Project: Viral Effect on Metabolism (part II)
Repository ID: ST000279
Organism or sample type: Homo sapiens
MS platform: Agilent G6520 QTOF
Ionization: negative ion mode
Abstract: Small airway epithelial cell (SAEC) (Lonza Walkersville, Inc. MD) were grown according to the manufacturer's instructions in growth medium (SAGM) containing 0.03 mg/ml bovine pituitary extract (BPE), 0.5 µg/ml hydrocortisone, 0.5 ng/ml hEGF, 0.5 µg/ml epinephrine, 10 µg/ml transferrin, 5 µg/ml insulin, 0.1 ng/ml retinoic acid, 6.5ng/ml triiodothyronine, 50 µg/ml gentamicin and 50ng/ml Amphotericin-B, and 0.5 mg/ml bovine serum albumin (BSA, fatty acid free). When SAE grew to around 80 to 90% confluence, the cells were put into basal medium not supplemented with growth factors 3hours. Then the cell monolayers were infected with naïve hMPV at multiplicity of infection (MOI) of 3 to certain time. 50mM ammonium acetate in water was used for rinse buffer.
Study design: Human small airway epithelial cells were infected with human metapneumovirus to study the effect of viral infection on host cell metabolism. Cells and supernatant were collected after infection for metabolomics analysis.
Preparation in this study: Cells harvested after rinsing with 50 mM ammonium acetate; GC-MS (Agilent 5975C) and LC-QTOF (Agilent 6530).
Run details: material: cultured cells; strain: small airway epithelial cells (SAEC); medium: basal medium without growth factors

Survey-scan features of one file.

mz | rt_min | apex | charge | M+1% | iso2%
394.976 | 11.29 | 1.5e3 | - | - | -
371.117 | 11.29 | 1.3e3 | - | - | -
530.284 | 11.29 | 1.1e3 | - | - | -
196.996 | 11.31 | 2.0e3 | - | - | -
371.120 | 11.31 | 1.6e3 | - | - | -
583.350 | 11.31 | 1.2e3 | - | - | -
647.374 | 11.31 | 1.2e3 | - | - | -
540.303 | 11.31 | 1.2e3 | - | - | -
489.289 | 11.33 | 2.5e3 | - | - | -
488.267 | 11.33 | 1.3e3 | - | - | -
475.298 | 11.34 | 2.2e3 | - | - | -
486.260 | 11.34 | 1.3e3 | - | - | -
540.311 | 11.34 | 1.3e3 | - | - | -
625.384 | 11.34 | 1.1e3 | - | - | -
418.257 | 11.36 | 1.6e3 | - | - | -
174.956 | 11.36 | 1.5e3 | - | - | -
217.006 | 11.36 | 1.3e3 | - | - | -
494.287 | 11.38 | 1.7e3 | - | - | -
457.284 | 11.38 | 1.2e3 | - | - | -
307.018 | 11.38 | 1.1e3 | - | - | -
291.102 | 11.39 | 2.3e3 | - | - | -
404.231 | 11.39 | 1.3e3 | - | - | -
476.305 | 11.39 | 1.3e3 | - | - | -
501.270 | 11.41 | 1.6e3 | - | - | -
460.294 | 11.41 | 1.5e3 | - | - | -
430.245 | 11.41 | 1.3e3 | - | - | -
643.351 | 11.41 | 1.3e3 | - | - | -
381.185 | 11.44 | 1.1e3 | - | - | -
361.189 | 11.46 | 1.2e3 | - | - | -
582.367 | 11.48 | 2.3e3 | - | - | -
489.293 | 11.48 | 2.2e3 | - | - | -
448.262 | 11.48 | 1.9e3 | - | - | -
543.303 | 11.48 | 1.5e3 | - | - | -
530.292 | 11.48 | 1.4e3 | - | - | -
327.019 | 11.49 | 1.4e3 | - | - | -
592.335 | 11.49 | 1.1e3 | - | - | -
637.345 | 11.49 | 1.1e3 | - | - | -
215.036 | 11.51 | 1.8e3 | - | - | -
394.977 | 11.51 | 1.3e3 | - | - | -
263.104 | 11.51 | 1.3e3 | - | - | -
505.279 | 11.51 | 1.1e3 | - | - | -
665.335 | 11.53 | 1.4e3 | 1 | 51 | -
223.042 | 11.54 | 2.0e3 | - | - | -
235.041 | 11.54 | 1.3e3 | - | - | -
556.312 | 11.54 | 1.2e3 | - | - | -
625.380 | 11.54 | 1.2e3 | - | - | -
156.987 | 11.56 | 1.3e3 | - | - | -
471.270 | 11.58 | 1.7e3 | - | - | -
420.248 | 11.58 | 1.4e3 | - | - | -
446.262 | 11.58 | 1.4e3 | - | - | -
500.266 | 11.58 | 1.2e3 | - | - | -
530.289 | 11.58 | 1.1e3 | - | - | -
242.947 | 11.58 | 1.1e3 | - | - | -
127.026 | 11.59 | 2.1e3 | - | - | -
337.231 | 11.59 | 1.7e3 | - | - | -
155.948 | 11.59 | 1.2e3 | - | - | -
275.054 | 11.59 | 1.2e3 | - | - | -
394.974 | 11.61 | 1.2e3 | - | - | -
427.127 | 11.63 | 2.0e3 | - | - | -
408.277 | 11.63 | 1.7e3 | - | - | -
217.004 | 11.63 | 1.6e3 | - | - | -
530.965 | 11.63 | 1.2e3 | - | - | -
643.348 | 11.63 | 1.1e3 | - | - | -
195.044 | 11.64 | 1.8e3 | - | - | -
194.985 | 11.64 | 1.3e3 | - | - | -
223.040 | 11.64 | 1.2e3 | - | - | -
463.293 | 11.66 | 2.2e3 | - | - | -
317.097 | 11.66 | 1.3e3 | - | - | -
462.282 | 11.68 | 1.5e3 | - | - | -
662.369 | 11.68 | 1.4e3 | - | - | -
537.334 | 11.68 | 1.2e3 | - | - | -
689.378 | 11.68 | 1.1e3 | - | - | -
261.127 | 11.69 | 1.8e3 | - | - | -
330.981 | 11.69 | 1.6e3 | - | - | -
476.310 | 11.69 | 1.5e3 | - | - | -
430.248 | 11.69 | 1.3e3 | - | - | -
647.364 | 11.69 | 1.2e3 | - | - | -
505.267 | 11.71 | 1.2e3 | - | - | -
491.278 | 11.71 | 1.1e3 | - | - | -
174.958 | 11.73 | 1.7e3 | - | - | -
543.297 | 11.73 | 1.4e3 | - | - | -
347.090 | 11.73 | 1.2e3 | - | - | -
474.268 | 11.74 | 2.0e3 | - | - | -
204.965 | 11.74 | 1.2e3 | - | - | -
503.272 | 11.76 | 1.9e3 | - | - | -
665.339 | 11.76 | 1.6e3 | - | - | -
446.256 | 11.76 | 1.5e3 | - | - | -
178.982 | 11.76 | 1.2e3 | - | - | -
230.988 | 11.78 | 2.4e3 | - | - | -
495.276 | 11.78 | 1.9e3 | - | - | -
444.244 | 11.78 | 1.6e3 | - | - | -
199.170 | 11.78 | 1.5e3 | - | - | -
537.326 | 11.78 | 1.2e3 | - | - | -
380.975 | 11.78 | 1.2e3 | - | - | -
496.271 | 11.78 | 1.1e3 | - | - | -
198.966 | 11.79 | 1.8e3 | - | - | -
394.977 | 11.79 | 1.5e3 | - | - | -
516.289 | 11.79 | 1.5e3 | - | - | -
361.187 | 11.79 | 1.1e3 | - | - | -
488.278 | 11.81 | 1.9e3 | - | - | -
275.056 | 11.81 | 1.3e3 | - | - | -
625.392 | 11.81 | 1.3e3 | - | - | -
518.289 | 11.81 | 1.2e3 | - | - | -
430.244 | 11.81 | 1.2e3 | - | - | -
341.030 | 11.81 | 1.2e3 | - | - | -
539.308 | 11.81 | 1.1e3 | - | - | -
180.994 | 11.83 | 2.4e3 | - | - | -
262.075 | 11.83 | 1.7e3 | - | - | -
538.324 | 11.83 | 1.2e3 | - | - | -
235.111 | 11.83 | 1.2e3 | - | - | -
383.122 | 11.83 | 1.1e3 | - | - | -
334.144 | 11.84 | 1.8e3 | - | - | -
500.260 | 11.86 | 1.4e3 | - | - | -
189.010 | 11.86 | 1.1e3 | - | - | -
511.310 | 11.88 | 1.9e3 | - | - | -
664.354 | 11.88 | 1.2e3 | - | - | -
347.088 | 11.88 | 1.2e3 | - | - | -
381.179 | 11.88 | 1.1e3 | - | - | -
345.090 | 11.89 | 2.3e3 | - | - | -
462.283 | 11.89 | 1.6e3 | - | - | -
624.398 | 11.89 | 1.3e3 | - | - | -
528.278 | 11.89 | 1.2e3 | - | - | -
132.997 | 11.91 | 2.0e3 | - | - | -
276.052 | 11.91 | 1.4e3 | - | - | -
505.279 | 11.91 | 1.2e3 | - | - | -
289.075 | 11.93 | 2.3e3 | - | - | -
269.245 | 11.93 | 1.3e3 | - | - | -
490.287 | 11.93 | 1.3e3 | - | - | -
441.107 | 11.93 | 1.2e3 | - | - | -
381.186 | 11.93 | 1.1e3 | - | - | -
592.328 | 11.94 | 1.5e3 | - | - | -
287.224 | 11.94 | 1.3e3 | - | - | -
323.203 | 11.94 | 1.1e3 | - | - | -
156.954 | 11.96 | 2.3e3 | - | - | -
277.011 | 11.96 | 1.2e3 | - | - | -
327.017 | 11.98 | 1.6e3 | - | - | -
234.051 | 11.98 | 1.5e3 | - | - | -
498.269 | 11.98 | 1.3e3 | - | - | -
469.255 | 11.98 | 1.1e3 | - | - | -
192.070 | 11.99 | 2.4e3 | - | - | -
321.204 | 11.99 | 1.1e3 | - | - | -
445.268 | 12.01 | 1.5e3 | - | - | -
664.343 | 12.01 | 1.3e3 | - | - | -
318.151 | 12.01 | 1.3e3 | - | - | -
456.259 | 12.01 | 1.2e3 | - | - | -
665.343 | 12.03 | 1.6e3 | - | - | -
254.027 | 12.03 | 1.6e3 | - | - | -
468.249 | 12.03 | 1.2e3 | - | - | -
619.336 | 12.03 | 1.2e3 | - | - | -
317.096 | 12.03 | 1.2e3 | - | - | -
491.280 | 12.03 | 1.1e3 | - | - | -
232.924 | 12.04 | 1.9e3 | - | - | -
474.268 | 12.04 | 1.9e3 | - | - | -
391.241 | 12.04 | 1.8e3 | - | - | -
194.982 | 12.04 | 1.3e3 | - | - | -
492.285 | 12.04 | 1.2e3 | - | - | -
287.221 | 12.04 | 1.2e3 | - | - | -
195.039 | 12.06 | 1.6e3 | - | - | -
603.347 | 12.06 | 1.6e3 | - | - | -
419.238 | 12.06 | 1.4e3 | - | - | -
499.286 | 12.06 | 1.3e3 | - | - | -
392.241 | 12.06 | 1.2e3 | - | - | -
488.274 | 12.08 | 2.1e3 | - | - | -
444.247 | 12.08 | 1.6e3 | - | - | -
263.046 | 12.08 | 1.3e3 | - | - | -
263.105 | 12.09 | 1.6e3 | - | - | -
621.354 | 12.09 | 1.6e3 | - | - | -
277.048 | 12.09 | 1.6e3 | - | - | -
519.297 | 12.09 | 1.2e3 | - | - | -
325.191 | 12.09 | 1.2e3 | - | - | -
624.399 | 12.09 | 1.2e3 | - | - | -
457.290 | 12.09 | 1.2e3 | - | - | -
647.371 | 12.09 | 1.2e3 | - | - | -
217.003 | 12.11 | 1.5e3 | - | - | -
477.312 | 12.11 | 1.3e3 | - | - | -
244.905 | 12.11 | 1.3e3 | - | - | -
591.341 | 12.13 | 2.4e3 | - | - | -
664.354 | 12.13 | 1.3e3 | - | - | -
306.153 | 12.13 | 1.3e3 | - | - | -
142.019 | 12.14 | 1.3e3 | - | - | -
415.267 | 12.14 | 1.2e3 | - | - | -
388.134 | 12.16 | 2.1e3 | - | - | -
235.108 | 12.16 | 1.2e3 | - | - | -
164.978 | 12.16 | 1.2e3 | - | - | -
352.857 | 12.16 | 1.1e3 | - | - | -
502.252 | 12.18 | 2.0e3 | - | - | -
261.058 | 12.18 | 1.6e3 | - | - | -
490.294 | 12.18 | 1.5e3 | - | - | -
530.293 | 12.18 | 1.4e3 | - | - | -
194.057 | 12.18 | 1.4e3 | - | - | -
307.013 | 12.18 | 1.3e3 | - | - | -
563.350 | 12.18 | 1.2e3 | - | - | -
280.986 | 12.19 | 1.7e3 | - | - | -
156.987 | 12.19 | 1.2e3 | - | - | -
380.978 | 12.19 | 1.2e3 | - | - | -
415.271 | 12.19 | 1.1e3 | - | - | -
529.286 | 12.21 | 2.2e3 | - | - | -
269.042 | 12.21 | 2.0e3 | - | - | -
327.016 | 12.21 | 1.5e3 | - | - | -
472.254 | 12.23 | 2.4e3 | - | - | -
544.300 | 12.23 | 1.3e3 | - | - | -
556.317 | 12.23 | 1.2e3 | - | - | -
225.076 | 12.24 | 1.9e3 | - | - | -
462.277 | 12.24 | 1.4e3 | - | - | -
485.277 | 12.24 | 1.3e3 | - | - | -
699.430 | 12.24 | 1.2e3 | - | - | -
341.032 | 12.24 | 1.1e3 | - | - | -
574.312 | 12.26 | 1.1e3 | - | - | -
608.383 | 12.28 | 2.2e3 | - | - | -
494.284 | 12.28 | 1.7e3 | - | - | -
469.259 | 12.28 | 1.4e3 | - | - | -
564.340 | 12.28 | 1.4e3 | - | - | -
254.025 | 12.28 | 1.2e3 | - | - | -
650.408 | 12.28 | 1.1e3 | - | - | -
545.292 | 12.29 | 1.3e3 | - | - | -
289.075 | 12.31 | 1.6e3 | - | - | -
542.298 | 12.31 | 1.2e3 | - | - | -
217.004 | 12.33 | 1.6e3 | - | - | -
538.319 | 12.33 | 1.5e3 | - | - | -
445.270 | 12.33 | 1.5e3 | - | - | -
276.222 | 12.33 | 1.2e3 | - | - | -
112.986 | 12.33 | 1.1e3 | - | - | -
476.324 | 12.34 | 2.3e3 | - | - | -
430.246 | 12.34 | 1.7e3 | - | - | -
294.902 | 12.34 | 1.1e3 | - | - | -
591.335 | 12.36 | 2.5e3 | - | - | -
286.103 | 12.36 | 1.9e3 | - | - | -
365.228 | 12.38 | 2.3e3 | - | - | -
261.060 | 12.38 | 1.5e3 | - | - | -
688.387 | 12.38 | 1.4e3 | 1 | 71 | -
663.354 | 12.39 | 2.4e3 | - | - | -
391.245 | 12.39 | 2.2e3 | - | - | -
225.079 | 12.39 | 2.1e3 | - | - | -
457.280 | 12.39 | 1.3e3 | - | - | -
527.282 | 12.39 | 1.2e3 | - | - | -
369.095 | 12.39 | 1.2e3 | - | - | -
230.991 | 12.41 | 2.1e3 | - | - | -
334.144 | 12.41 | 2.0e3 | - | - | -
540.306 | 12.41 | 1.4e3 | - | - | -
276.048 | 12.41 | 1.3e3 | - | - | -
636.356 | 12.41 | 1.2e3 | - | - | -
289.116 | 12.41 | 1.2e3 | - | - | -
445.276 | 12.43 | 2.1e3 | - | - | -
624.404 | 12.43 | 1.6e3 | - | - | -
486.262 | 12.43 | 1.4e3 | - | - | -
542.303 | 12.43 | 1.3e3 | - | - | -
377.193 | 12.43 | 1.1e3 | - | - | -
468.253 | 12.44 | 1.1e3 | - | - | -
405.317 | 12.44 | 1.1e3 | - | - | -
635.359 | 12.46 | 2.4e3 | 1 | 59 | -
474.267 | 12.46 | 2.1e3 | - | - | -
156.951 | 12.46 | 1.6e3 | - | - | -
538.326 | 12.46 | 1.4e3 | - | - | -
543.297 | 12.46 | 1.4e3 | - | - | -
474.276 | 12.48 | 2.3e3 | - | - | -
502.340 | 12.48 | 1.4e3 | - | - | -
518.292 | 12.48 | 1.2e3 | - | - | -
230.988 | 12.49 | 2.5e3 | - | - | -
537.333 | 12.49 | 1.3e3 | - | - | -
566.312 | 12.49 | 1.2e3 | - | - | -
533.279 | 12.49 | 1.1e3 | - | - | -
345.090 | 12.51 | 2.4e3 | - | - | -
471.265 | 12.51 | 2.2e3 | - | - | -
662.371 | 12.51 | 1.7e3 | - | - | -
436.280 | 12.51 | 1.1e3 | - | - | -
180.992 | 12.53 | 2.5e3 | - | - | -
501.273 | 12.53 | 1.8e3 | - | - | -
257.046 | 12.53 | 1.7e3 | - | - | -
420.252 | 12.53 | 1.5e3 | - | - | -
116.998 | 12.53 | 1.5e3 | - | - | -
499.286 | 12.53 | 1.5e3 | - | - | -
557.317 | 12.53 | 1.3e3 | - | - | -
194.984 | 12.53 | 1.2e3 | - | - | -
544.298 | 12.53 | 1.1e3 | - | - | -
543.295 | 12.54 | 1.6e3 | - | - | -
248.053 | 12.54 | 1.5e3 | - | - | -
381.184 | 12.54 | 1.3e3 | - | - | -
491.276 | 12.54 | 1.2e3 | - | - | -
276.052 | 12.54 | 1.1e3 | - | - | -
527.275 | 12.54 | 1.1e3 | - | - | -
513.291 | 12.56 | 2.5e3 | - | - | -
662.374 | 12.56 | 1.7e3 | - | - | -
490.288 | 12.56 | 1.5e3 | - | - | -
600.375 | 12.56 | 1.4e3 | - | - | -
317.098 | 12.56 | 1.3e3 | - | - | -
235.111 | 12.56 | 1.2e3 | - | - | -
460.295 | 12.58 | 2.1e3 | - | - | -
263.106 | 12.58 | 1.6e3 | - | - | -
530.299 | 12.58 | 1.6e3 | - | - | -
477.313 | 12.58 | 1.2e3 | - | - | -
405.225 | 12.58 | 1.1e3 | - | - | -
497.277 | 12.59 | 2.1e3 | - | - | -
511.303 | 12.59 | 2.0e3 | - | - | -
263.043 | 12.59 | 1.6e3 | - | - | -
280.987 | 12.59 | 1.6e3 | - | - | -
625.392 | 12.59 | 1.6e3 | - | - | -
419.244 | 12.59 | 1.4e3 | - | - | -
361.189 | 12.59 | 1.4e3 | - | - | -
619.334 | 12.59 | 1.3e3 | - | - | -
477.305 | 12.59 | 1.3e3 | - | - | -
519.291 | 12.59 | 1.3e3 | - | - | -
583.349 | 12.61 | 2.0e3 | - | - | -
446.260 | 12.61 | 1.7e3 | - | - | -
469.260 | 12.61 | 1.3e3 | - | - | -
273.240 | 12.61 | 1.3e3 | - | - | -
307.018 | 12.61 | 1.1e3 | - | - | -
500.266 | 12.63 | 1.4e3 | - | - | -
431.185 | 12.63 | 1.3e3 | - | - | -
132.936 | 12.64 | 1.7e3 | - | - | -
450.299 | 12.64 | 1.6e3 | - | - | -
130.994 | 12.64 | 1.5e3 | - | - | -
261.057 | 12.64 | 1.4e3 | - | - | -
420.244 | 12.64 | 1.2e3 | - | - | -
309.080 | 12.64 | 1.1e3 | - | - | -
391.246 | 12.68 | 2.2e3 | - | - | -
583.357 | 12.68 | 2.2e3 | - | - | -
230.995 | 12.68 | 1.9e3 | - | - | -
462.279 | 12.68 | 1.9e3 | - | - | -
531.284 | 12.68 | 1.7e3 | - | - | -
491.276 | 12.68 | 1.3e3 | - | - | -
234.049 | 12.68 | 1.1e3 | - | - | -
165.020 | 12.69 | 2.4e3 | - | - | -
661.369 | 12.69 | 1.9e3 | - | - | -
404.231 | 12.69 | 1.8e3 | - | - | -
248.051 | 12.69 | 1.7e3 | - | - | -
624.402 | 12.69 | 1.5e3 | - | - | -
540.312 | 12.69 | 1.5e3 | - | - | -
286.103 | 12.69 | 1.4e3 | - | - | -
317.093 | 12.69 | 1.1e3 | - | - | -
275.105 | 12.71 | 2.4e3 | - | - | -
365.110 | 12.71 | 1.9e3 | - | - | -
665.338 | 12.71 | 1.7e3 | - | - | -
486.255 | 12.71 | 1.5e3 | - | - | -
235.181 | 12.71 | 1.5e3 | - | - | -
297.203 | 12.71 | 1.4e3 | - | - | -
505.280 | 12.71 | 1.4e3 | - | - | -
347.212 | 12.73 | 2.2e3 | - | - | -
262.075 | 12.73 | 2.0e3 | - | - | -
277.055 | 12.73 | 1.8e3 | - | - | -
556.320 | 12.73 | 1.5e3 | - | - | -
364.237 | 12.73 | 1.4e3 | - | - | -
307.013 | 12.73 | 1.2e3 | - | - | -
325.189 | 12.73 | 1.1e3 | - | - | -
271.027 | 12.74 | 2.5e3 | - | - | -
444.246 | 12.74 | 1.9e3 | - | - | -
318.261 | 12.74 | 1.2e3 | - | - | -
418.254 | 12.76 | 2.5e3 | - | - | -
460.300 | 12.76 | 2.2e3 | - | - | -
261.127 | 12.76 | 2.0e3 | - | - | -
318.147 | 12.76 | 1.6e3 | - | - | -
254.026 | 12.76 | 1.4e3 | - | - | -
544.302 | 12.76 | 1.2e3 | - | - | -
474.275 | 12.78 | 2.2e3 | - | - | -
446.265 | 12.79 | 1.8e3 | - | - | -
637.357 | 12.79 | 1.7e3 | - | - | -
255.038 | 12.81 | 2.4e3 | - | - | -
609.366 | 12.81 | 2.2e3 | - | - | -
365.125 | 12.81 | 2.1e3 | - | - | -
215.049 | 12.81 | 1.7e3 | - | - | -
248.071 | 12.81 | 1.5e3 | - | - | -
211.076 | 12.81 | 1.4e3 | - | - | -
132.946 | 12.81 | 1.4e3 | - | - | -
415.276 | 12.81 | 1.3e3 | - | - | -
289.087 | 12.81 | 1.2e3 | - | - | -
205.066 | 12.83 | 2.3e3 | - | - | -
181.004 | 12.83 | 2.2e3 | - | - | -
171.150 | 12.83 | 2.0e3 | - | - | -
156.962 | 12.83 | 1.4e3 | - | - | -
174.969 | 12.84 | 2.0e3 | - | - | -
277.070 | 12.84 | 1.6e3 | - | - | -
273.254 | 12.84 | 1.4e3 | - | - | -
287.059 | 12.84 | 1.4e3 | - | - | -
254.039 | 12.84 | 1.3e3 | - | - | -
192.082 | 12.86 | 2.4e3 | - | - | -
286.116 | 12.86 | 1.6e3 | - | - | -
392.261 | 12.86 | 1.5e3 | - | - | -
199.182 | 12.88 | 1.4e3 | - | - | -
155.958 | 12.88 | 1.3e3 | - | - | -
284.282 | 12.88 | 1.3e3 | - | - | -
365.239 | 12.89 | 2.4e3 | - | - | -
275.105 | 12.93 | 2.0e3 | - | - | -
563.354 | 12.93 | 1.1e3 | - | - | -
176.982 | 12.94 | 1.6e3 | - | - | -
502.252 | 12.94 | 1.3e3 | - | - | -
318.261 | 12.94 | 1.1e3 | - | - | -
605.997 | 12.96 | 1.3e3 | - | - | -
746.055 | 12.96 | 1.3e3 | - | - | -
664.332 | 12.96 | 1.2e3 | - | - | -
328.044 | 12.96 | 1.2e3 | - | - | -
426.021 | 12.98 | 2.5e3 | - | - | -
663.342 | 12.98 | 2.3e3 | - | - | -
599.991 | 12.98 | 1.8e3 | - | - | -
744.022 | 12.98 | 1.6e3 | - | - | -
211.064 | 12.98 | 1.5e3 | - | - | -
836.066 | 12.98 | 1.4e3 | - | - | -
707.061 | 12.99 | 1.6e3 | - | - | -
601.074 | 12.99 | 1.4e3 | 2 | 67 | -
448.004 | 12.99 | 1.4e3 | - | - | -
744.097 | 12.99 | 1.2e3 | - | - | -
1012.636 | 12.99 | 1.2e3 | 2 | 66 | -
